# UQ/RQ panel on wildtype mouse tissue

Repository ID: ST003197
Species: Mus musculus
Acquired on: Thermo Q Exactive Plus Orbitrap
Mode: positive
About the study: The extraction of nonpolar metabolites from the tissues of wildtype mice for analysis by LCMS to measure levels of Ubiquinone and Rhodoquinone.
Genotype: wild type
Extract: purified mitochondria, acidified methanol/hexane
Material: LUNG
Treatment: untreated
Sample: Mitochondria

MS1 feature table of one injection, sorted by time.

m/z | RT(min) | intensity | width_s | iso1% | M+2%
762.562 | 5.68 | 2.2e4 | 76 | - | -
738.669 | 5.68 | 1.6e4 | 6 | - | -
762.717 | 5.68 | 1.5e4 | 8 | - | -
782.721 | 5.68 | 1.5e4 | 7 | - | -
675.653 | 5.68 | 1.5e4 | 6 | - | -
953.788 | 5.68 | 1.4e4 | 3 | 79 | -
931.667 | 5.68 | 1.3e4 | 4 | - | -
719.552 | 5.68 | 1.3e4 | 5 | - | -
611.612 | 5.69 | 2.4e4 | 8 | - | -
939.757 | 5.69 | 2.3e4 | 10 | - | -
850.780 | 5.69 | 2.2e4 | 9 | - | -
825.742 | 5.69 | 2.2e4 | 7 | - | -
731.497 | 5.69 | 2.0e4 | 27 | - | -
907.781 | 5.69 | 1.7e4 | 5 | - | -
785.599 | 5.69 | 1.5e4 | 7 | - | -
823.743 | 5.69 | 1.5e4 | 13 | - | -
763.554 | 5.69 | 1.5e4 | 31 | - | -
932.797 | 5.69 | 1.5e4 | 4 | - | -
656.520 | 5.69 | 1.4e4 | 9 | - | -
889.637 | 5.70 | 4.8e4 | 10 | - | -
918.832 | 5.70 | 4.6e4 | 14 | - | -
915.689 | 5.70 | 4.3e4 | 5 | - | -
913.727 | 5.70 | 3.6e4 | 10 | - | -
951.729 | 5.70 | 3.0e4 | 4 | 76 | -
965.684 | 5.70 | 2.7e4 | 6 | - | -
755.698 | 5.70 | 2.2e4 | 7 | - | -
794.612 | 5.70 | 2.2e4 | 9 | - | -
857.775 | 5.70 | 2.1e4 | 5 | - | -
818.473 | 5.70 | 2.1e4 | 20 | - | -
808.738 | 5.70 | 2.0e4 | 17 | 66 | -
631.630 | 5.70 | 1.7e4 | 39 | - | -
601.518 | 5.70 | 1.6e4 | 6 | - | -
706.508 | 5.70 | 1.5e4 | 21 | - | -
677.475 | 5.70 | 1.3e4 | 6 | - | -
919.712 | 5.71 | 5.3e4 | 9 | - | -
817.458 | 5.71 | 4.5e4 | 64 | - | -
788.611 | 5.71 | 2.8e4 | 87 | - | -
910.691 | 5.71 | 2.7e4 | 6 | - | -
879.594 | 5.71 | 2.4e4 | 16 | - | -
935.696 | 5.71 | 2.2e4 | 8 | - | -
